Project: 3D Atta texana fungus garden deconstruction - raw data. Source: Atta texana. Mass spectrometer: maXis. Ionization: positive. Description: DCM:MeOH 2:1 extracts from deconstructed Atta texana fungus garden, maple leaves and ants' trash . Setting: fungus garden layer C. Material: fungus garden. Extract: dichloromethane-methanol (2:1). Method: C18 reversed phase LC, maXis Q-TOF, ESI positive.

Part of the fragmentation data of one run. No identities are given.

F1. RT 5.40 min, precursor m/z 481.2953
strong (>30%): 481.292 393.266 149.059 271.132
medium (5-30%): 189.163 175.113 187.108 173.130 161.131 163.113

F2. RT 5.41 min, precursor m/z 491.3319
strong (>30%): 443.317 109.102 189.164 175.149 187.151 107.086 135.116 489.311 133.101 488.336

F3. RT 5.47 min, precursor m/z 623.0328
strong (>30%): 540.004 623.029 477.987 558.015
medium (5-30%): 475.993 455.985 393.970 415.972 541.008 413.975

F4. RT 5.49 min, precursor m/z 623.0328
strong (>30%): 540.005 623.032 477.989 558.017
medium (5-30%): 393.972 475.994 455.987 415.973 413.976 541.009

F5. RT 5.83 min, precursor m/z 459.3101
strong (>30%): 133.102 411.288 159.115 255.137 457.294 441.297 193.122 109.102 145.101 161.131

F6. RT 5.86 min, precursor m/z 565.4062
strong (>30%): 565.404
medium (5-30%): 123.119 145.102 105.070 563.335 563.384 159.114 149.133 525.327 303.199

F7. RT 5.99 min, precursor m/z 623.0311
strong (>30%): 623.031 540.007 477.989 558.018
medium (5-30%): 475.992 455.988 393.970 415.970 413.977 331.954

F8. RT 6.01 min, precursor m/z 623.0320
strong (>30%): 540.006 623.030 477.989 558.017
medium (5-30%): 393.970 455.987 475.995 415.973 413.977 331.953

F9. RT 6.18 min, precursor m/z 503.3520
strong (>30%): 503.354
medium (5-30%): 175.146 135.117 159.116 177.161 149.132 471.307 163.147 95.084 189.163

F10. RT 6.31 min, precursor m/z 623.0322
strong (>30%): 540.008 623.032 477.991 558.016
medium (5-30%): 475.997 455.991 393.971 413.976 415.975 541.012

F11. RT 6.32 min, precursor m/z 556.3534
strong (>30%): 556.353 133.084
medium (5-30%): 177.110 221.138 166.092 283.173 145.102 440.356 439.354 553.357

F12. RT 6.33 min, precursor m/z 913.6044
strong (>30%): 913.606
weak (<5%): 457.367 133.086 177.112 459.345 909.648 458.371

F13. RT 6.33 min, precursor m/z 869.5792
strong (>30%): 869.582
weak (<5%): 133.086 177.114

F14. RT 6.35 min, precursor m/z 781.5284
strong (>30%): 781.527
weak (<5%): 133.086

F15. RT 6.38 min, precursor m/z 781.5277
strong (>30%): 781.528
weak (<5%): 133.085

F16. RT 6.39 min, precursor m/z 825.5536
strong (>30%): 825.554
weak (<5%): 133.087

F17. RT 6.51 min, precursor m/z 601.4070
strong (>30%): 601.412
medium (5-30%): 175.148 555.262 235.132 599.362 193.121 558.395 459.354 556.270 159.117

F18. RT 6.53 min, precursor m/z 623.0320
strong (>30%): 540.007 623.035 477.989 558.017
medium (5-30%): 393.969 475.993 455.987 413.977 331.952 415.973

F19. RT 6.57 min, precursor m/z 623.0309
strong (>30%): 623.030 540.005 477.986 558.015
medium (5-30%): 455.987 475.991 393.969 413.977 351.959 415.970

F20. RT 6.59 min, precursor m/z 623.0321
strong (>30%): 623.029 540.004 477.988 558.014
medium (5-30%): 393.969 475.992 455.985 413.979 331.951 541.008

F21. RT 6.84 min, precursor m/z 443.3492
strong (>30%): 443.347
medium (5-30%): 425.340 175.111 147.117 159.116 133.101 157.100 189.162 135.115 149.132

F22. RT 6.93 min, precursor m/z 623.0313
strong (>30%): 540.005 623.031 558.016 477.987
medium (5-30%): 455.986 393.969 475.992 203.179 413.975 415.972

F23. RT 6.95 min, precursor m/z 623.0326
strong (>30%): 540.004 623.031 477.988 607.252 558.017
medium (5-30%): 475.993 455.988 547.230 413.977 415.971

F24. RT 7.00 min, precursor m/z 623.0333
strong (>30%): 606.269 540.004 623.031 607.271
medium (5-30%): 546.248 477.989 530.253 547.252 558.012 501.226

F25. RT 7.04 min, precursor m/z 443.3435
strong (>30%): 149.131 145.101 133.100 135.116 161.132 203.179 121.101 175.113 189.161 441.333

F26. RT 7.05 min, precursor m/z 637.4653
strong (>30%): 181.122 453.336 183.137
medium (5-30%): 182.125 163.112 361.198 299.231 327.229 145.099 111.043

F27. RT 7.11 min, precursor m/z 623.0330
strong (>30%): 540.005 623.032 477.988
medium (5-30%): 558.017 393.971 455.990 475.995 415.974 413.979 331.953

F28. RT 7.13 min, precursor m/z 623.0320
strong (>30%): 623.029 540.005 477.988 558.015
medium (5-30%): 393.970 475.992 455.987 415.971 413.975 541.008

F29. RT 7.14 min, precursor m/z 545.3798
strong (>30%): 545.380
medium (5-30%): 233.149 543.360 207.104 161.094 151.143 135.119 199.151 137.136 175.110

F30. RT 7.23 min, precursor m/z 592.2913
strong (>30%): 532.268 533.271 592.291
medium (5-30%): 560.262 534.274 561.265 551.270 515.238
weak (<5%): 487.252 504.267
